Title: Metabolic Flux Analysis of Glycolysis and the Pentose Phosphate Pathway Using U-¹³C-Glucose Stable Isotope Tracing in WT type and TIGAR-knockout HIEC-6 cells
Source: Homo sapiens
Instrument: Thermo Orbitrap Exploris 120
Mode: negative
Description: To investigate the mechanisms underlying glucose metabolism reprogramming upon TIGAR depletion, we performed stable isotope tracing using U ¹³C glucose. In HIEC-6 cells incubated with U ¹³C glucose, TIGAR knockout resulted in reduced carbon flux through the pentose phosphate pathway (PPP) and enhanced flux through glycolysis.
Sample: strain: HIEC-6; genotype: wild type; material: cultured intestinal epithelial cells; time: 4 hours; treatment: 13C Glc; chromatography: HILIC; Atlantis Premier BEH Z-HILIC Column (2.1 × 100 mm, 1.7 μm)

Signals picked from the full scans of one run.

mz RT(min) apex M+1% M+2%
114.934 4.99 6.9e5 - -
117.929 4.99 1.4e6 - -
136.892 4.99 1.1e6 - -
203.023 4.99 2.3e5 - -
236.971 5.00 1.4e6 - -
201.025 5.01 1.7e6 - -
176.895 5.01 5.9e5 - -
214.049 5.02 6.3e5 - -
191.984 5.02 6.0e5 - -
135.895 5.02 4.1e5 - -
203.023 5.02 2.3e5 - -
114.934 5.02 6.5e5 - -
168.989 5.03 6.4e5 - -
136.892 5.04 1.3e6 - -
152.996 5.04 2.7e5 - -
314.930 5.04 2.2e5 28 -
140.012 5.05 8.4e5 - -
217.059 5.05 7.2e5 - -
568.205 5.05 4.3e5 - -
78.959 5.05 3.9e5 - -
460.058 5.05 3.6e5 10 -
284.920 5.05 3.2e5 - -
378.055 5.05 3.1e5 12 -
330.987 5.05 2.3e5 10 -
556.165 5.05 1.9e5 17 -
195.051 5.05 1.7e5 - -
688.124 5.05 1.7e5 - -
299.026 5.06 1.3e6 6 2
451.086 5.06 1.2e6 8 -
296.052 5.06 1.1e6 10 -
201.071 5.06 7.1e5 - -
152.996 5.06 5.3e5 - -
266.909 5.06 3.5e5 - -
542.061 5.06 2.5e5 - -
272.007 5.06 2.5e5 - -
533.090 5.06 2.2e5 18 -
615.093 5.06 2.1e5 - -
165.040 5.06 1.9e5 - -
351.971 5.06 1.6e5 - -
400.037 5.07 2.0e5 - -
176.895 5.07 6.3e5 - -
236.953 5.08 1.0e6 - -
135.895 5.08 5.3e5 - -
132.900 5.08 2.3e5 - -
192.911 5.08 9.3e5 - -
114.934 5.08 7.0e5 - -
117.929 5.09 1.5e6 - -
136.892 5.09 1.4e6 - -
158.939 5.09 1.3e6 - -
176.895 5.09 6.5e5 - -
203.023 5.09 2.8e5 13 -
167.997 5.09 2.9e5 - -
203.023 5.11 2.9e5 - -
117.929 5.11 1.2e6 - -
136.892 5.14 1.4e6 - -
118.927 5.14 3.7e5 - -
176.895 5.16 5.4e5 - -
135.895 5.17 5.6e5 - -
136.892 5.17 1.5e6 - -
190.986 5.18 2.3e5 - -
135.895 5.19 5.0e5 - -
78.959 5.20 2.6e5 - -
346.056 5.20 2.3e5 11 -
176.895 5.20 5.6e5 - -
203.023 5.20 3.1e5 - -
135.895 5.21 5.0e5 - -
306.077 5.21 6.4e5 - -
117.929 5.22 1.3e6 - -
521.983 5.22 1.9e5 - -
158.939 5.22 1.3e6 - -
217.003 5.22 4.9e5 - -
235.979 5.22 2.4e5 - -
176.895 5.22 5.6e5 - -
117.929 5.23 1.3e6 - -
161.046 5.23 9.6e5 9 20
664.118 5.23 2.9e5 29 -
99.045 5.23 2.3e5 - -
260.971 5.23 2.0e5 - -
78.959 5.24 3.0e5 - -
203.023 5.24 3.4e5 - -
283.029 5.24 2.6e5 - -
211.929 5.25 2.3e5 - -
136.892 5.25 1.6e6 - -
132.900 5.25 2.7e5 - -
176.895 5.26 5.7e5 - -
135.895 5.27 5.7e5 - -
158.939 5.27 1.3e6 - -
194.911 5.27 2.4e5 - -
318.077 5.28 2.1e5 18 14
562.036 5.29 4.5e5 17 -
684.084 5.29 3.9e5 23 9
644.039 5.29 2.5e5 20 -
744.106 5.29 2.2e5 - -
545.071 5.30 1.6e6 11 4
667.119 5.30 6.8e5 19 5
203.023 5.30 2.9e5 - -
567.053 5.30 1.6e5 - -
168.028 5.30 3.3e5 - -
170.034 5.31 2.0e5 - -
238.940 5.31 1.6e5 - -
99.926 5.31 1.1e6 - -
184.971 5.31 1.0e6 - -
853.119 5.31 2.4e5 44 34
167.967 5.32 1.1e6 - -
166.960 5.32 6.1e5 - -
831.138 5.32 3.0e5 34 33
132.049 5.32 2.9e5 - -
403.556 5.32 1.8e5 44 -
191.020 5.32 9.9e5 - -
262.985 5.32 7.9e5 13 25
168.989 5.32 6.9e5 - -
170.034 5.32 4.8e5 21 19
231.099 5.32 4.2e5 - -
71.014 5.32 3.2e5 - -
103.949 5.32 2.2e5 - -
314.119 5.32 1.6e5 - -
181.976 5.33 1.4e6 8 21
359.045 5.33 1.3e6 19 -
201.071 5.33 1.2e6 9 -
84.939 5.33 1.1e6 - -
339.070 5.33 8.8e5 25 -
528.080 5.33 5.8e5 27 16
361.052 5.33 5.7e5 35 -
140.984 5.33 5.0e5 - -
228.961 5.33 4.9e5 15 28
137.965 5.33 4.0e5 - -
116.921 5.33 3.8e5 - -
168.970 5.33 3.8e5 - -
562.018 5.33 3.1e5 - -
550.062 5.33 2.9e5 - -
303.083 5.33 2.8e5 - -
134.047 5.33 2.7e5 - -
337.050 5.33 2.7e5 - -
552.069 5.33 2.6e5 - -
543.041 5.33 2.5e5 25 -
132.924 5.33 2.4e5 - -
106.069 5.33 2.1e5 - -
129.019 5.33 1.9e5 - -
225.966 5.33 1.9e5 - -
201.981 5.33 1.3e6 9 22
215.961 5.33 1.3e6 8 24
98.939 5.33 1.1e6 - -
203.087 5.33 1.1e6 - -
104.063 5.33 1.0e6 - -
350.016 5.33 9.4e5 6 -
243.976 5.33 9.4e5 7 24
151.063 5.33 9.0e5 - -
131.045 5.33 8.0e5 - -
86.954 5.33 7.5e5 - -
98.025 5.33 7.5e5 - -
187.984 5.33 7.4e5 - -
371.001 5.33 7.1e5 - -
132.049 5.33 6.2e5 - -
102.932 5.33 5.6e5 - -
225.981 5.33 4.8e5 - -
163.966 5.33 4.7e5 - -
372.963 5.33 4.5e5 - -
249.985 5.33 4.4e5 28 -
351.025 5.33 4.4e5 22 47
138.949 5.33 4.2e5 - -
541.033 5.33 4.0e5 39 -
218.942 5.33 3.9e5 - -
195.051 5.33 3.4e5 - -
173.009 5.33 3.2e5 - -
563.015 5.33 3.2e5 57 -
374.005 5.33 3.2e5 - -
209.950 5.33 2.8e5 - -
147.043 5.33 2.8e5 - -
140.981 5.33 2.7e5 - -
565.023 5.33 2.6e5 - -
121.970 5.33 2.5e5 - -
372.996 5.33 2.4e5 - -
202.981 5.33 2.4e5 - -
133.052 5.33 2.3e5 - -
169.974 5.33 2.1e5 - -
178.844 5.33 2.0e5 - -
532.093 5.33 1.9e5 - -
187.976 5.33 1.9e5 - -
323.949 5.33 1.8e5 - -
274.950 5.33 1.8e5 - -
353.037 5.33 1.7e5 - -
756.040 5.33 1.6e5 - -
216.961 5.33 1.6e5 - -
721.104 5.33 1.6e5 - -
202.079 5.34 1.6e6 16 -
246.971 5.34 1.2e6 - -
261.987 5.34 9.9e5 7 39
349.019 5.34 8.3e5 13 43
371.998 5.34 6.7e5 - -
105.066 5.34 6.5e5 - -
111.009 5.34 5.0e5 - -
540.036 5.34 3.9e5 - -
133.014 5.34 3.8e5 - -
341.076 5.34 3.6e5 37 -
352.023 5.34 3.6e5 - -
530.087 5.34 3.5e5 32 -
248.978 5.34 3.1e5 - -
320.098 5.34 3.1e5 - -
221.077 5.34 2.8e5 - -
363.058 5.34 2.6e5 - -
168.967 5.34 2.4e5 - -
542.043 5.34 2.3e5 - -
244.974 5.34 2.3e5 - -
141.988 5.34 2.1e5 - -
732.052 5.34 1.9e5 - -
113.926 5.34 1.9e5 - -
754.033 5.34 1.8e5 - -
287.987 5.34 1.7e5 - -
375.019 5.34 1.7e5 - -
132.030 5.34 1.3e6 - -
218.067 5.34 4.4e5 - -
239.077 5.34 3.7e5 - -
228.945 5.34 2.3e5 - -
307.115 5.34 1.9e5 - -
457.022 5.34 1.7e5 - -
109.934 5.34 1.7e5 - -
200.056 5.34 1.6e5 - -
373.008 5.35 2.6e5 - -
203.056 5.35 2.4e5 - -
180.842 5.35 2.2e5 - -
317.992 5.35 2.2e5 - -
134.037 5.35 2.1e5 - -
253.987 5.35 1.9e5 - -
132.900 5.35 3.4e5 - -
339.002 5.35 1.6e5 - -
135.895 5.36 7.3e5 - -
250.031 5.36 5.7e5 - -
301.065 5.36 4.0e5 - -
231.023 5.36 2.5e5 - -
102.056 5.36 1.3e6 - -
115.004 5.36 3.0e5 - -
248.969 5.37 7.6e5 9 21
88.040 5.37 6.7e5 11 -
118.927 5.37 3.6e5 - -
316.890 5.37 3.5e5 27 -
238.913 5.37 3.4e5 - -
426.162 5.37 1.8e5 19 -
247.971 5.38 5.6e5 10 36
225.099 5.38 3.5e5 - -
96.970 5.38 2.0e5 - -
236.015 5.38 1.9e5 - -
117.929 5.39 1.5e6 - -
192.911 5.39 1.1e6 - -
176.895 5.39 9.4e5 - -
118.927 5.39 3.9e5 - -
177.903 5.39 3.6e5 - -
114.934 5.39 7.0e5 - -
236.953 5.40 9.8e5 - -
132.030 5.40 7.9e5 - -
237.953 5.40 1.6e5 - -
196.904 5.40 3.3e5 - -
202.029 5.40 1.6e5 - -
135.895 5.41 6.8e5 - -
132.900 5.41 3.3e5 - -
118.927 5.42 4.1e5 - -
194.900 5.42 1.6e5 - -
203.023 5.43 3.5e5 - -
114.934 5.43 6.4e5 - -
116.972 5.44 3.9e5 - -
345.142 5.44 1.8e5 - -
283.029 5.45 1.9e5 - -
158.939 5.45 9.8e5 - -
305.023 5.45 3.2e5 - -
387.026 5.45 2.3e5 - -
168.989 5.46 6.1e5 - -
188.056 5.46 3.5e5 12 -
481.983 5.46 3.1e5 - -
223.020 5.46 2.4e5 - -
191.984 5.47 5.8e5 - -
188.056 5.48 3.9e5 11 16
211.929 5.48 2.2e5 - -
317.977 5.48 2.2e5 - -
480.985 5.48 2.1e5 - -
398.982 5.48 1.8e5 - -
117.929 5.49 1.4e6 - -
132.900 5.49 2.8e5 - -
399.980 5.49 2.1e5 - -
323.146 5.50 2.0e5 - -
168.989 5.50 6.2e5 - -
130.051 5.50 3.3e5 9 14
156.030 5.50 1.7e5 20 -
114.020 5.51 3.5e5 - -
273.966 5.51 2.0e5 - -
135.895 5.52 6.2e5 - -
119.026 5.52 1.6e5 - -
203.023 5.53 2.5e5 - -
78.959 5.53 3.5e5 - -
174.016 5.53 2.2e5 - -
99.009 5.54 3.6e5 - -
216.945 5.54 8.0e5 5 7
96.970 5.54 3.5e5 - -
284.920 5.55 1.7e5 - -
656.516 5.56 1.6e5 - -
650.038 5.56 5.8e5 27 9
744.995 5.56 3.3e5 - -
631.066 5.56 3.3e5 54 60
273.942 5.56 2.9e5 - -
634.534 5.56 2.1e5 54 -
748.015 5.56 2.0e5 30 40
480.184 5.56 2.0e5 24 -
743.998 5.56 1.9e5 - -
642.057 5.56 1.6e5 42 -
611.091 5.57 1.5e6 - -
180.900 5.57 1.4e6 - -
634.076 5.57 1.1e6 23 -
214.859 5.57 1.0e6 - -
349.903 5.57 8.0e5 16 -
179.892 5.57 7.5e5 - -
302.534 5.57 7.5e5 29 -
617.111 5.57 7.0e5 18 -
706.000 5.57 6.7e5 29 16
193.903 5.57 6.6e5 - -
218.852 5.57 5.6e5 - -
268.916 5.57 5.6e5 - -
269.932 5.57 5.1e5 - -
178.884 5.57 4.8e5 - -
199.851 5.57 4.7e5 - -
636.083 5.57 4.5e5 13 -
710.061 5.57 4.0e5 26 -
732.041 5.57 3.7e5 21 -
619.118 5.57 3.5e5 12 -
494.047 5.57 3.4e5 - -
197.895 5.57 3.2e5 - -
197.903 5.57 3.1e5 - -
159.939 5.57 3.1e5 - -
661.994 5.57 3.1e5 - -
305.544 5.57 2.8e5 - -
563.069 5.57 2.2e5 - -
712.020 5.57 2.1e5 28 -
235.905 5.57 1.8e5 - -
253.916 5.57 1.8e5 - -
364.968 5.57 1.8e5 - -
265.043 5.57 1.7e5 - -
656.059 5.57 1.6e5 - -
215.859 5.57 1.6e5 - -
181.900 5.57 1.6e5 - -
96.970 5.57 1.7e6 - -
78.959 5.57 8.5e5 - -
111.020 5.57 5.0e5 - -
99.926 5.57 3.9e5 - -
132.900 5.57 3.8e5 - -
662.992 5.57 3.6e5 40 17
270.923 5.57 2.9e5 - -
222.902 5.57 2.9e5 - -
137.892 5.57 2.7e5 - -
644.030 5.57 2.4e5 - -
639.047 5.57 2.3e5 65 -
727.982 5.57 1.9e5 30 -
164.905 5.57 1.7e5 - -
716.081 5.57 1.6e5 - -
645.525 5.57 1.6e5 63 -
135.895 5.58 8.6e5 - -
176.895 5.58 5.7e5 - -
172.001 5.58 4.9e5 - -
399.974 5.58 2.8e5 - -
203.023 5.58 2.2e5 - -
801.065 5.58 1.8e5 - -
316.890 5.58 2.1e5 - -
272.883 5.59 1.5e6 - -
117.929 5.59 1.4e6 - -
300.049 5.59 5.6e5 10 -
273.883 5.59 3.0e5 - -
158.939 5.60 1.0e6 2 -
176.895 5.60 7.4e5 - -
192.911 5.61 9.9e5 - -
305.023 5.61 2.0e5 - -
399.980 5.61 1.9e5 - -
387.026 5.61 1.7e5 - -
191.984 5.61 5.6e5 - -
481.983 5.61 2.8e5 - -
223.020 5.61 2.0e5 - -
274.105 5.62 2.0e5 15 -
114.934 5.62 6.1e5 - -
174.041 5.63 2.4e5 - -
270.003 5.63 1.7e5 - -
480.985 5.63 1.9e5 - -
398.982 5.63 1.7e5 - -
190.986 5.64 2.2e5 - -
236.953 5.64 7.3e5 - -
158.939 5.64 9.2e5 - -
78.959 5.64 7.4e5 - -
282.958 5.64 2.3e5 - -
214.859 5.65 1.6e6 - -
218.852 5.65 8.3e5 - -
198.918 5.65 1.3e6 - -
589.759 5.65 3.3e5 - -
333.059 5.66 9.5e5 15 -
196.900 5.66 8.8e5 - -
254.913 5.66 7.6e5 - -
213.908 5.66 6.3e5 - -
212.910 5.66 4.2e5 - -
196.904 5.66 3.6e5 - -
195.992 5.66 3.0e5 - -
265.148 5.66 2.4e5 - -
251.864 5.66 1.9e5 - -
349.841 5.66 9.2e5 - -
331.831 5.66 3.8e5 - -
350.838 5.66 3.7e5 - -
180.889 5.66 2.8e5 - -
168.921 5.66 2.6e5 - -
